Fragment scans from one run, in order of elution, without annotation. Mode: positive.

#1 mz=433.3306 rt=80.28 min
(98.984, 100%),
(123.117, 2%),
(149.023, 15%),
(154.120, 5%),
(163.149, 2%),
(208.953, 11%),
(210.950, 15%),
(212.948, 2%),
(269.916, 1%),
(322.917, 2%)

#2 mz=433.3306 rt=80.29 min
(85.116, 55%),
(127.089, 72%),
(141.118, 81%),
(275.262, 96%),
(289.184, 100%),
(307.209, 34%),
(321.024, 91%),
(323.020, 75%),
(415.478, 45%),
(416.374, 36%)

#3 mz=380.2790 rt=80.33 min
(293.273, 7%),
(319.224, 7%),
(320.223, 32%),
(321.180, 33%),
(322.158, 8%),
(337.691, 7%),
(338.391, 8%),
(345.392, 8%),
(362.317, 100%),
(363.263, 67%)

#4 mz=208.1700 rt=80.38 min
(148.121, 24%),
(150.151, 28%),
(152.148, 50%),
(162.202, 30%),
(166.099, 95%),
(180.111, 29%),
(181.229, 17%),
(190.159, 100%),
(191.172, 88%),
(192.124, 29%)

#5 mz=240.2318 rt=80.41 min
(127.144, 7%),
(141.102, 10%),
(180.215, 100%),
(181.147, 51%),
(182.044, 51%),
(183.181, 12%),
(198.161, 33%),
(222.205, 75%),
(223.243, 32%),
(224.025, 6%)

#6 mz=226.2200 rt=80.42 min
(138.155, 23%),
(152.179, 13%),
(167.193, 18%),
(168.119, 18%),
(169.200, 22%),
(180.192, 16%),
(181.128, 27%),
(184.119, 36%),
(185.120, 35%),
(208.257, 100%)

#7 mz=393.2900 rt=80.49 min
(149.028, 43%),
(150.010, 43%),
(150.963, 34%),
(263.202, 15%),
(280.167, 52%),
(281.169, 76%),
(333.201, 29%),
(335.158, 24%),
(375.314, 100%),
(376.273, 39%)

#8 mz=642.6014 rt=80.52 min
(95.086, 6%),
(212.082, 4%),
(239.066, 4%),
(406.679, 5%),
(525.581, 11%),
(624.592, 6%),
(642.592, 100%)

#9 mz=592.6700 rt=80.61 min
(591.663, 11%),
(592.263, 1%),
(592.307, 1%),
(592.393, 1%),
(592.439, 1%),
(592.487, 1%),
(592.675, 100%),
(592.834, 1%),
(592.874, 1%),
(592.918, 1%)

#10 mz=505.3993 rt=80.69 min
(283.203, 12%),
(357.206, 8%),
(371.343, 7%),
(431.189, 12%),
(445.453, 28%),
(447.335, 11%),
(469.776, 13%),
(487.528, 100%),
(488.421, 27%),
(497.187, 8%)

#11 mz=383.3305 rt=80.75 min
(247.276, 37%),
(295.279, 11%),
(301.361, 13%),
(323.341, 39%),
(324.379, 12%),
(325.359, 16%),
(327.173, 47%),
(347.393, 13%),
(365.344, 100%),
(366.331, 29%)

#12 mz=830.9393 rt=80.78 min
(184.073, 1%),
(830.941, 100%)

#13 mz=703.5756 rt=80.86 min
(184.134, 100%),
(364.361, 4%),
(365.358, 3%),
(599.803, 3%),
(643.536, 17%),
(644.529, 4%),
(645.658, 6%),
(667.732, 4%),
(685.725, 44%),
(686.642, 17%)

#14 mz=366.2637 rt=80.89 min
(306.336, 41%),
(307.303, 32%),
(308.153, 16%),
(309.263, 34%),
(310.358, 18%),
(322.186, 18%),
(324.353, 15%),
(330.784, 26%),
(348.377, 92%),
(349.397, 100%)

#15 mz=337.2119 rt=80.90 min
(179.197, 9%),
(249.279, 23%),
(277.184, 58%),
(278.117, 9%),
(279.265, 20%),
(291.298, 9%),
(295.344, 29%),
(301.366, 7%),
(319.347, 100%),
(320.271, 27%)

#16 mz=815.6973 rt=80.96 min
(184.091, 100%),
(184.972, 4%),
(697.621, 1%),
(755.770, 4%),
(756.984, 2%),
(757.864, 2%),
(771.998, 1%),
(772.776, 1%),
(797.826, 33%),
(798.785, 1%)

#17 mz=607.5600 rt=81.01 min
(137.044, 4%),
(249.248, 7%),
(267.282, 42%),
(352.424, 9%),
(495.288, 5%),
(547.498, 7%),
(549.516, 4%),
(551.430, 100%),
(589.643, 19%),
(590.795, 96%)

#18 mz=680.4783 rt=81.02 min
(118.857, 16%),
(123.117, 16%),
(133.086, 20%),
(258.942, 13%),
(357.392, 24%),
(442.489, 16%),
(550.316, 100%),
(606.378, 98%),
(607.556, 19%),
(662.438, 22%)

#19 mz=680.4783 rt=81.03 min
(595.382, 9%),
(619.957, 7%),
(620.586, 15%),
(621.500, 7%),
(622.559, 13%),
(623.489, 7%),
(624.552, 28%),
(645.693, 10%),
(662.635, 100%),
(663.683, 69%)

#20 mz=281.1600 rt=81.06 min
(150.104, 12%),
(151.063, 15%),
(205.095, 25%),
(206.124, 51%),
(207.135, 100%),
(221.157, 14%),
(235.284, 7%),
(245.300, 8%),
(263.261, 44%),
(264.275, 9%)

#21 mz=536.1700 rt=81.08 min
(149.045, 46%),
(221.084, 12%),
(281.051, 81%),
(299.062, 100%),
(341.018, 12%),
(344.977, 12%),
(359.028, 17%),
(415.037, 57%),
(417.857, 12%),
(476.870, 26%)

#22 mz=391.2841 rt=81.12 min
(113.093, 38%),
(148.988, 86%),
(167.016, 18%),
(261.070, 24%),
(277.795, 2%),
(279.184, 100%),
(333.294, 1%),
(373.340, 3%),
(374.331, 1%)

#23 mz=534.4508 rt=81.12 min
(130.827, 88%),
(147.004, 81%),
(152.869, 86%),
(159.996, 95%),
(230.906, 87%),
(334.657, 98%),
(427.429, 80%),
(480.660, 100%),
(493.437, 87%),
(514.469, 98%)

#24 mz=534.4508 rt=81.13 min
(450.538, 9%),
(457.375, 11%),
(474.393, 20%),
(475.456, 43%),
(476.339, 27%),
(498.485, 10%),
(499.550, 9%),
(516.615, 100%),
(517.433, 48%),
(518.071, 13%)

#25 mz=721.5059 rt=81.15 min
(109.101, 4%),
(181.084, 3%),
(184.073, 100%),
(185.076, 12%),
(331.697, 2%),
(469.195, 6%),
(595.332, 3%),
(601.521, 5%),
(623.500, 4%),
(662.512, 2%)

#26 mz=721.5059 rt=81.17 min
(184.158, 46%),
(595.489, 38%),
(597.675, 22%),
(623.601, 36%),
(661.552, 79%),
(662.576, 26%),
(663.691, 36%),
(702.957, 36%),
(703.740, 100%),
(704.764, 76%)

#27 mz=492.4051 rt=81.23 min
(432.376, 35%),
(433.263, 28%),
(434.296, 29%),
(435.307, 14%),
(446.718, 16%),
(447.484, 100%),
(456.410, 11%),
(457.369, 13%),
(474.467, 81%),
(475.427, 80%)

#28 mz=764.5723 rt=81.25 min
(102.128, 70%),
(184.073, 100%),
(185.076, 21%),
(186.077, 11%),
(221.245, 4%),
(419.246, 4%),
(579.746, 4%),
(623.502, 23%),
(746.791, 5%),
(764.576, 4%)

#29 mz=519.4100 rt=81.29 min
(313.334, 8%),
(445.426, 12%),
(459.513, 30%),
(460.430, 10%),
(461.368, 25%),
(462.364, 9%),
(475.334, 6%),
(501.534, 100%),
(502.498, 26%),
(510.792, 8%)

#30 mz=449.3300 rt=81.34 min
(141.172, 100%),
(142.187, 51%),
(289.327, 24%),
(290.307, 77%),
(291.311, 99%),
(309.228, 26%),
(389.091, 20%),
(431.399, 78%),
(432.304, 44%),
(433.189, 23%)

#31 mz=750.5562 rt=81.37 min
(387.472, 20%),
(390.340, 42%),
(626.739, 43%),
(652.733, 20%),
(663.740, 23%),
(690.785, 16%),
(692.784, 11%),
(707.724, 18%),
(732.583, 100%),
(733.605, 38%)

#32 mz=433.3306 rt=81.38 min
(98.984, 100%),
(109.102, 2%),
(149.023, 17%),
(154.119, 2%),
(155.123, 3%),
(208.953, 14%),
(210.950, 17%),
(212.946, 2%),
(331.026, 2%),
(404.980, 1%)

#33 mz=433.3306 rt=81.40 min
(127.117, 60%),
(141.165, 61%),
(275.181, 96%),
(289.190, 100%),
(293.211, 27%),
(307.268, 19%),
(321.007, 62%),
(323.011, 52%),
(415.410, 40%),
(416.344, 24%)

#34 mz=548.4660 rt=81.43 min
(461.361, 9%),
(475.461, 10%),
(488.428, 19%),
(489.318, 25%),
(490.493, 26%),
(512.620, 11%),
(513.440, 14%),
(530.492, 100%),
(531.360, 77%),
(532.156, 8%)

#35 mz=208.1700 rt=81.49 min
(99.098, 6%),
(121.092, 4%),
(122.160, 7%),
(149.067, 9%),
(150.160, 24%),
(162.189, 7%),
(166.165, 41%),
(168.053, 13%),
(190.104, 54%),
(191.229, 100%)

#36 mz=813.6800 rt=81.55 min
(184.129, 100%),
(557.625, 1%),
(628.730, 2%),
(725.882, 2%),
(728.767, 2%),
(753.755, 3%),
(754.872, 5%),
(755.863, 2%),
(795.813, 35%),
(796.578, 6%)

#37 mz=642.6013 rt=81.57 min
(95.085, 7%),
(95.964, 5%),
(103.897, 5%),
(149.017, 5%),
(185.891, 5%),
(255.230, 7%),
(283.264, 7%),
(525.577, 16%),
(604.178, 5%),
(642.593, 100%)

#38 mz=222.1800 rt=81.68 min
(118.151, 15%),
(162.165, 54%),
(163.154, 40%),
(164.181, 27%),
(180.206, 89%),
(181.131, 33%),
(182.179, 20%),
(204.197, 100%),
(205.115, 42%),
(207.114, 25%)

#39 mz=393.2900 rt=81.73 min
(149.000, 40%),
(150.044, 46%),
(151.095, 30%),
(263.304, 13%),
(280.181, 47%),
(281.204, 66%),
(333.219, 27%),
(335.289, 27%),
(375.326, 100%),
(376.333, 45%)

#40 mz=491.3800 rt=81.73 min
(95.086, 66%),
(109.064, 36%),
(109.101, 100%),
(111.117, 40%),
(155.107, 36%),
(179.028, 58%),
(224.977, 87%),
(242.957, 40%),
(262.902, 37%),
(309.163, 42%)

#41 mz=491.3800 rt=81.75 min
(403.300, 16%),
(417.383, 12%),
(429.320, 7%),
(431.262, 39%),
(433.298, 26%),
(435.407, 12%),
(445.652, 8%),
(455.481, 8%),
(473.407, 100%),
(474.382, 34%)

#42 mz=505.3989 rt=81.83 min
(301.190, 8%),
(389.383, 13%),
(417.224, 17%),
(443.425, 15%),
(445.357, 29%),
(447.330, 19%),
(459.725, 9%),
(487.436, 100%),
(488.380, 43%),
(497.156, 16%)

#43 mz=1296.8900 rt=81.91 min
(935.859, 39%),
(962.275, 34%),
(976.236, 34%),
(1109.130, 41%),
(1235.389, 46%),
(1237.519, 45%),
(1255.419, 46%),
(1278.728, 100%),
(1279.663, 81%),
(1280.387, 41%)

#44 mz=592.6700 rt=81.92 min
(591.662, 12%),
(592.392, 1%),
(592.442, 1%),
(592.674, 100%),
(592.830, 1%),
(592.874, 1%),
(592.918, 1%),
(592.961, 1%),
(593.047, 1%)

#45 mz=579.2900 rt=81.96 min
(239.267, 13%),
(267.244, 10%),
(301.225, 100%),
(519.525, 14%),
(521.380, 9%),
(543.627, 5%),
(560.638, 12%),
(561.595, 30%),
(562.687, 15%),
(571.224, 6%)

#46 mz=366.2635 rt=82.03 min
(204.986, 14%),
(279.338, 16%),
(306.303, 62%),
(307.309, 19%),
(308.370, 27%),
(309.212, 32%),
(322.395, 29%),
(323.386, 14%),
(325.167, 12%),
(348.280, 100%)

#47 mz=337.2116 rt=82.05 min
(179.179, 8%),
(237.251, 8%),
(249.299, 7%),
(277.216, 35%),
(279.299, 18%),
(291.251, 11%),
(295.360, 21%),
(301.166, 7%),
(319.305, 100%),
(320.306, 7%)

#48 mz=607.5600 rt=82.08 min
(137.079, 6%),
(267.292, 43%),
(296.360, 9%),
(495.288, 8%),
(547.436, 7%),
(549.503, 4%),
(551.428, 100%),
(589.624, 19%),
(590.786, 98%),
(591.708, 4%)

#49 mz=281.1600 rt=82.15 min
(149.079, 9%),
(149.995, 11%),
(151.021, 11%),
(205.173, 25%),
(206.105, 40%),
(207.090, 100%),
(221.120, 8%),
(245.266, 7%),
(263.246, 52%),
(264.283, 6%)

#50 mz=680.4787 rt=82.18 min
(593.797, 7%),
(620.582, 18%),
(621.582, 9%),
(622.562, 9%),
(624.647, 17%),
(644.646, 7%),
(645.664, 7%),
(662.638, 100%),
(663.686, 52%),
(671.967, 7%)

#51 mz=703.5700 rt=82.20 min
(184.060, 100%),
(364.377, 4%),
(605.675, 4%),
(642.840, 4%),
(643.573, 9%),
(644.667, 4%),
(645.621, 7%),
(667.486, 5%),
(685.679, 48%),
(686.718, 22%)

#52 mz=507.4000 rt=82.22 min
(109.101, 49%),
(123.041, 37%),
(123.117, 42%),
(151.146, 46%),
(159.089, 42%),
(243.016, 100%),
(271.047, 62%),
(483.151, 37%),
(489.468, 63%),
(498.551, 32%)

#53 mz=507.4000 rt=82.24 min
(253.193, 7%),
(371.247, 5%),
(419.337, 7%),
(447.462, 20%),
(448.340, 9%),
(449.277, 20%),
(471.570, 7%),
(477.391, 6%),
(489.498, 100%),
(490.480, 23%)

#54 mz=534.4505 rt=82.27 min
(93.934, 80%),
(129.929, 72%),
(136.010, 81%),
(139.971, 91%),
(181.962, 83%),
(491.129, 100%)

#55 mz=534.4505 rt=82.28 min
(343.334, 9%),
(447.527, 14%),
(461.250, 8%),
(474.402, 23%),
(475.437, 15%),
(476.287, 13%),
(477.255, 9%),
(499.579, 10%),
(516.491, 100%),
(517.391, 56%)

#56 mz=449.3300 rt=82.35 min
(142.149, 56%),
(289.313, 65%),
(291.307, 100%),
(308.287, 42%),
(309.199, 51%),
(389.359, 36%),
(391.238, 12%),
(405.377, 13%),
(431.381, 65%),
(432.283, 40%)

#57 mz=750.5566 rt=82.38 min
(364.352, 29%),
(387.102, 24%),
(390.308, 46%),
(626.697, 60%),
(652.611, 24%),
(663.539, 23%),
(690.590, 38%),
(692.710, 17%),
(732.579, 100%),
(733.783, 38%)

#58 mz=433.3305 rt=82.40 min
(98.984, 100%),
(109.101, 2%),
(149.023, 17%),
(154.120, 5%),
(155.123, 2%),
(208.953, 15%),
(210.950, 17%),
(283.191, 2%),
(291.941, 1%),
(359.818, 1%)

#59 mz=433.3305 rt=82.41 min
(85.082, 35%),
(127.069, 60%),
(141.087, 74%),
(275.139, 88%),
(289.194, 100%),
(293.195, 24%),
(307.248, 26%),
(320.963, 84%),
(322.961, 47%),
(415.363, 49%)

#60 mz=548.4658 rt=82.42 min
(95.086, 42%),
(264.268, 100%),
(269.775, 32%),
(306.142, 37%),
(329.004, 36%),
(347.172, 36%),
(408.774, 34%),
(487.343, 39%),
(530.527, 67%),
(531.423, 34%)

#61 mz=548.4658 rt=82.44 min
(461.400, 11%),
(463.458, 9%),
(475.502, 11%),
(488.537, 29%),
(489.361, 17%),
(490.319, 17%),
(502.541, 10%),
(512.519, 10%),
(530.511, 100%),
(531.484, 97%)

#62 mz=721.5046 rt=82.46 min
(95.086, 4%),
(123.116, 3%),
(145.838, 3%),
(146.982, 4%),
(184.073, 100%),
(185.077, 8%),
(397.279, 2%),
(469.195, 6%),
(595.338, 7%),
(623.504, 4%)

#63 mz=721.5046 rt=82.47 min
(184.110, 30%),
(595.438, 31%),
(623.655, 41%),
(660.891, 15%),
(661.626, 50%),
(663.578, 28%),
(686.691, 17%),
(702.925, 59%),
(703.697, 100%),
(704.698, 59%)

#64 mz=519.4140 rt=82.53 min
(387.396, 12%),
(445.528, 14%),
(459.366, 42%),
(460.343, 9%),
(461.373, 18%),
(475.462, 12%),
(483.510, 12%),
(501.510, 100%),
(502.564, 29%),
(503.472, 9%)

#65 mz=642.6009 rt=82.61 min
(104.026, 5%),
(109.101, 10%),
(255.232, 9%),
(283.260, 6%),
(284.264, 6%),
(485.765, 6%),
(515.548, 6%),
(525.579, 12%),
(624.755, 5%),
(642.596, 100%)

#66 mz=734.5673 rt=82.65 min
(184.104, 100%),
(184.899, 3%),
(478.454, 2%),
(649.810, 2%),
(674.613, 4%),
(676.641, 2%),
(699.427, 1%),
(716.051, 5%),
(716.807, 12%),
(717.789, 9%)

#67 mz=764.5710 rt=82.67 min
(184.069, 10%),
(623.655, 100%),
(704.673, 18%),
(705.621, 12%),
(706.566, 11%),
(720.431, 9%),
(728.900, 9%),
(745.721, 9%),
(746.769, 51%),
(747.738, 36%)

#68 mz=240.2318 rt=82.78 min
(100.131, 24%),
(123.033, 11%),
(141.143, 9%),
(142.171, 5%),
(166.073, 8%),
(180.207, 100%),
(181.159, 41%),
(182.078, 41%),
(198.166, 10%),
(223.196, 32%)

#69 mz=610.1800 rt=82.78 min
(149.045, 16%),
(221.084, 25%),
(281.051, 16%),
(285.010, 29%),
(296.331, 18%),
(297.335, 17%),
(299.062, 18%),
(353.397, 21%),
(355.070, 100%),
(591.662, 29%)

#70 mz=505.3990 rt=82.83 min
(263.201, 10%),
(407.248, 9%),
(417.336, 11%),
(419.966, 10%),
(445.346, 10%),
(447.314, 11%),
(462.280, 11%),
(469.522, 11%),
(487.501, 100%),
(488.425, 27%)

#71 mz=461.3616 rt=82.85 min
(85.118, 35%),
(141.146, 78%),
(155.086, 51%),
(289.151, 100%),
(303.190, 70%),
(307.236, 33%),
(321.217, 35%),
(403.339, 13%),
(443.346, 32%),
(444.333, 9%)

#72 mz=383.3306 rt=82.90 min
(163.184, 13%),
(247.253, 24%),
(301.255, 23%),
(323.233, 28%),
(325.247, 19%),
(327.130, 58%),
(328.149, 9%),
(347.343, 9%),
(365.361, 100%),
(366.323, 28%)

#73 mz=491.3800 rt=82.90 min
(95.085, 70%),
(109.102, 87%),
(123.041, 54%),
(175.111, 53%),
(215.972, 39%),
(224.979, 96%),
(255.121, 42%),
(264.303, 40%),
(417.222, 100%),
(489.231, 53%)

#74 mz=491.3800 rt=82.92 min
(270.287, 10%),
(403.063, 13%),
(431.430, 36%),
(433.292, 27%),
(435.312, 14%),
(449.452, 10%),
(455.366, 12%),
(473.410, 100%),
(474.377, 37%),
(482.861, 14%)

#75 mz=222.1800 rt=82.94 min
(162.197, 55%),
(163.170, 35%),
(164.216, 41%),
(166.089, 32%),
(179.148, 23%),
(180.208, 70%),
(181.034, 25%),
(182.116, 14%),
(205.208, 100%),
(207.215, 25%)

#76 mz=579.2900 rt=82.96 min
(239.213, 13%),
(267.252, 8%),
(301.151, 100%),
(519.379, 11%),
(520.624, 5%),
(521.386, 8%),
(560.569, 10%),
(561.537, 22%),
(562.533, 10%),
(571.045, 4%)

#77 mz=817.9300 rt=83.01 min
(184.001, 100%),
(757.749, 35%),
(799.809, 85%),
(801.221, 25%)

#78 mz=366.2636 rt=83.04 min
(279.131, 10%),
(306.271, 27%),
(307.251, 19%),
(308.191, 15%),
(309.060, 13%),
(322.335, 11%),
(324.150, 12%),
(331.321, 45%),
(348.396, 77%),
(349.322, 100%)

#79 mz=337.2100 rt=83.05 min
(123.077, 8%),
(237.238, 10%),
(277.169, 57%),
(278.215, 11%),
(279.238, 15%),
(291.219, 9%),
(295.272, 16%),
(301.215, 13%),
(319.277, 100%),
(320.215, 20%)

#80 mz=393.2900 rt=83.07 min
(149.044, 60%),
(150.020, 55%),
(151.041, 33%),
(279.264, 20%),
(280.294, 55%),
(281.281, 100%),
(333.350, 37%),
(335.310, 35%),
(375.338, 98%),
(376.333, 59%)

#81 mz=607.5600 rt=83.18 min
(137.097, 4%),
(249.206, 7%),
(267.263, 47%),
(352.385, 5%),
(495.426, 10%),
(547.438, 10%),
(551.411, 100%),
(589.017, 5%),
(589.652, 15%),
(590.752, 88%)

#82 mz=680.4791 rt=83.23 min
(593.644, 10%),
(606.611, 9%),
(620.485, 17%),
(622.576, 9%),
(623.553, 7%),
(624.533, 20%),
(645.475, 13%),
(662.607, 100%),
(663.614, 65%),
(671.904, 7%)

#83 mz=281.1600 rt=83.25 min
(150.046, 7%),
(151.073, 14%),
(205.026, 25%),
(206.106, 40%),
(207.098, 100%),
(221.197, 12%),
(235.224, 7%),
(245.290, 12%),
(263.255, 39%),
(264.258, 7%)

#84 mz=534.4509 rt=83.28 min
(143.191, 75%),
(161.878, 81%),
(166.907, 83%),
(225.029, 85%),
(264.153, 84%),
(492.876, 100%)

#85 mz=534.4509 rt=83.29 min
(447.316, 23%),
(448.366, 10%),
(449.278, 9%),
(474.496, 26%),
(475.266, 13%),
(476.460, 21%),
(498.416, 21%),
(499.515, 12%),
(516.546, 100%),
(517.514, 61%)

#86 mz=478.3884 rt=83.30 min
(391.269, 28%),
(393.251, 12%),
(418.288, 24%),
(419.313, 45%),
(420.269, 34%),
(437.262, 15%),
(443.343, 18%),
(459.876, 25%),
(460.521, 70%),
(461.367, 100%)

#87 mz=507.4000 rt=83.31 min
(95.086, 49%),
(109.100, 57%),
(121.102, 42%),
(123.117, 54%),
(166.838, 39%),
(243.017, 100%),
(271.047, 40%),
(288.055, 39%),
(419.084, 41%),
(451.267, 39%)

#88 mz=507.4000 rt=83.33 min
(395.336, 6%),
(445.504, 6%),
(447.346, 30%),
(448.307, 9%),
(449.305, 22%),
(450.349, 6%),
(471.577, 12%),
(489.461, 100%),
(490.386, 15%),
(498.780, 7%)

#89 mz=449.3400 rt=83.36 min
(141.110, 81%),
(142.093, 51%),
(143.178, 27%),
(290.217, 71%),
(291.252, 95%),
(308.243, 43%),
(389.271, 30%),
(391.271, 23%),
(431.404, 100%),
(432.381, 24%)

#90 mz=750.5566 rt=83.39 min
(364.331, 47%),
(387.356, 25%),
(390.403, 45%),
(609.721, 29%),
(626.735, 48%),
(652.717, 36%),
(663.743, 34%),
(690.582, 36%),
(732.711, 100%),
(733.746, 46%)

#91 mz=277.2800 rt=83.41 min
(132.138, 46%),
(146.154, 100%),
(149.023, 2%),
(221.117, 4%)

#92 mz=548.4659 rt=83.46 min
(264.249, 12%),
(306.218, 11%),
(461.400, 18%),
(475.526, 15%),
(488.590, 22%),
(489.380, 21%),
(490.423, 16%),
(530.550, 100%),
(531.529, 86%),
(539.874, 12%)

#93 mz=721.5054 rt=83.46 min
(95.086, 3%),
(109.101, 3%),
(123.042, 4%),
(146.981, 3%),
(184.073, 100%),
(185.076, 13%),
(469.195, 5%),
(533.374, 3%),
(595.339, 3%),
(623.508, 4%)

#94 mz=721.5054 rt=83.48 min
(184.123, 31%),
(595.534, 32%),
(597.639, 18%),
(606.716, 13%),
(623.684, 31%),
(660.871, 17%),
(661.681, 61%),
(685.765, 16%),
(703.512, 100%),
(704.604, 49%)

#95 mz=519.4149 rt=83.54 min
(431.488, 8%),
(432.417, 6%),
(445.363, 7%),
(459.450, 28%),
(460.267, 9%),
(461.306, 28%),
(484.678, 6%),
(501.484, 100%),
(502.386, 15%),
(510.983, 7%)

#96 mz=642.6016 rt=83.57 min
(181.947, 4%),
(255.232, 13%),
(360.318, 4%),
(393.255, 6%),
(415.897, 5%),
(475.929, 5%),
(512.275, 5%),
(525.580, 9%),
(638.256, 5%),
(642.592, 100%)

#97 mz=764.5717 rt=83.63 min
(184.038, 9%),
(467.490, 16%),
(491.509, 9%),
(493.458, 14%),
(623.670, 100%),
(704.644, 16%),
(705.756, 12%),
(706.648, 10%),
(746.726, 72%),
(747.710, 43%)

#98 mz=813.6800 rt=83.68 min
(184.114, 100%),
(185.115, 4%),
(715.911, 2%),
(728.656, 3%),
(751.988, 2%),
(753.747, 6%),
(754.793, 6%),
(755.688, 5%),
(795.826, 38%),
(796.687, 3%)

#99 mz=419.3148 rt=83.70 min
(127.081, 60%),
(149.071, 23%),
(261.250, 9%),
(275.199, 100%),
(289.287, 8%),
(293.258, 43%),
(359.181, 10%),
(361.299, 10%),
(401.392, 35%),
(402.372, 13%)

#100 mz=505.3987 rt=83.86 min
(255.082, 11%),
(417.482, 14%),
(444.210, 12%),
(445.243, 36%),
(447.416, 29%),
(469.480, 13%),
(477.703, 11%),
(487.433, 100%),
(488.293, 47%),
(497.157, 18%)

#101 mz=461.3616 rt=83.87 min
(85.064, 30%),
(141.115, 67%),
(155.152, 59%),
(289.119, 100%),
(303.136, 83%),
(307.242, 38%),
(321.263, 33%),
(401.244, 13%),
(403.276, 13%),
(443.329, 32%)

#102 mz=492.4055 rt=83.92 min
(405.343, 12%),
(432.232, 34%),
(433.339, 23%),
(434.267, 29%),
(435.251, 17%),
(447.390, 100%),
(457.336, 13%),
(474.412, 74%),
(475.377, 77%),
(483.670, 13%)

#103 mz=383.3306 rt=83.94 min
(163.106, 12%),
(247.259, 35%),
(301.261, 13%),
(322.366, 11%),
(323.248, 29%),
(325.216, 19%),
(327.217, 55%),
(328.290, 11%),
(365.307, 100%),
(366.292, 15%)

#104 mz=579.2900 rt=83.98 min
(239.261, 9%),
(267.280, 6%),
(301.195, 100%),
(518.243, 4%),
(519.487, 9%),
(521.545, 6%),
(560.647, 11%),
(561.544, 22%),
(562.873, 10%),
(571.288, 4%)

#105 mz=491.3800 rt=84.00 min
(337.415, 8%),
(403.379, 23%),
(419.326, 8%),
(431.318, 48%),
(433.476, 17%),
(445.521, 8%),
(455.382, 18%),
(473.478, 100%),
(474.425, 51%),
(482.990, 14%)

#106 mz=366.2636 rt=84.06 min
(208.240, 10%),
(254.310, 8%),
(279.237, 18%),
(306.258, 48%),
(307.111, 17%),
(309.148, 12%),
(323.098, 12%),
(324.322, 9%),
(348.293, 51%),
(349.378, 100%)

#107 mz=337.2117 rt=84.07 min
(123.011, 6%),
(179.105, 18%),
(249.179, 8%),
(277.293, 66%),
(279.236, 25%),
(292.312, 8%),
(295.310, 23%),
(301.373, 10%),
(319.341, 100%),
(320.232, 20%)

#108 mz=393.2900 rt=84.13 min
(113.125, 43%),
(149.078, 52%),
(149.996, 48%),
(151.026, 44%),
(280.144, 47%),
(281.188, 91%),
(333.239, 35%),
(335.238, 32%),
(375.294, 100%),
(376.333, 50%)

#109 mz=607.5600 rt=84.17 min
(137.064, 5%),
(267.259, 49%),
(296.330, 6%),
(495.439, 11%),
(547.411, 6%),
(550.820, 6%),
(551.434, 100%),
(589.144, 6%),
(589.797, 14%),
(590.809, 76%)

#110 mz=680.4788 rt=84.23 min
(407.414, 6%),
(575.717, 6%),
(606.567, 6%),
(620.473, 12%),
(621.455, 6%),
(622.509, 8%),
(623.732, 14%),
(624.504, 17%),
(662.610, 100%),
(663.621, 56%)

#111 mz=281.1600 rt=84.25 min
(149.051, 8%),
(150.057, 10%),
(150.973, 12%),
(205.084, 22%),
(206.114, 41%),
(207.071, 100%),
(221.225, 13%),
(245.227, 7%),
(263.231, 50%),
(264.251, 7%)

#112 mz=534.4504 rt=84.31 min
(371.358, 8%),
(447.352, 27%),
(461.379, 12%),
(474.247, 22%),
(475.278, 15%),
(476.296, 13%),
(477.387, 7%),
(499.438, 17%),
(516.417, 100%),
(517.401, 70%)

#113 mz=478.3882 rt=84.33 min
(391.373, 21%),
(417.661, 12%),
(419.260, 16%),
(420.238, 25%),
(421.281, 12%),
(433.440, 12%),
(443.308, 12%),
(460.326, 100%),
(461.261, 67%),
(462.104, 10%)

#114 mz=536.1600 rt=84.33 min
(149.045, 51%),
(221.084, 13%),
(223.063, 12%),
(281.051, 73%),
(299.061, 100%),
(344.976, 14%),
(359.027, 14%),
(415.036, 61%),
(417.855, 15%),
(476.869, 26%)

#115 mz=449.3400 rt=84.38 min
(141.162, 60%),
(142.140, 43%),
(289.198, 23%),
(290.191, 60%),
(291.193, 54%),
(309.263, 21%),
(389.407, 13%),
(391.180, 25%),
(404.423, 10%),
(431.503, 100%)

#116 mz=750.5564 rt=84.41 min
(364.241, 28%),
(387.227, 20%),
(390.311, 53%),
(626.706, 41%),
(652.652, 17%),
(663.646, 34%),
(690.553, 22%),
(732.088, 15%),
(732.760, 100%),
(733.719, 47%)

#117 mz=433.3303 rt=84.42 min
(98.984, 100%),
(147.865, 1%),
(149.023, 15%),
(154.120, 5%),
(155.124, 1%),
(208.953, 14%),
(210.949, 18%),
(212.948, 3%),
(234.200, 1%),
(320.917, 2%)

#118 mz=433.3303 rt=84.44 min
(127.066, 57%),
(141.106, 63%),
(275.201, 85%),
(289.105, 100%),
(293.195, 30%),
(307.263, 19%),
(320.947, 86%),
(322.983, 67%),
(415.329, 41%),
(416.343, 18%)

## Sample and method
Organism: Mus musculus; MERS coronavirus
Acquired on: LTQ Orbitrap Velos
Run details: time: day 4; method: lipidomics LC-MS/MS positive mode, LTQ Orbitrap Velos, HSS T3; treatment: icMERS-CoV MA1 infection, 5x10^6 pfu; dose: 5x10^6 pfu; material: lung; strain: C57BL/6J-hDPP4
Project: Mouse lung lipidome response to an icMERS coronavirus MM001
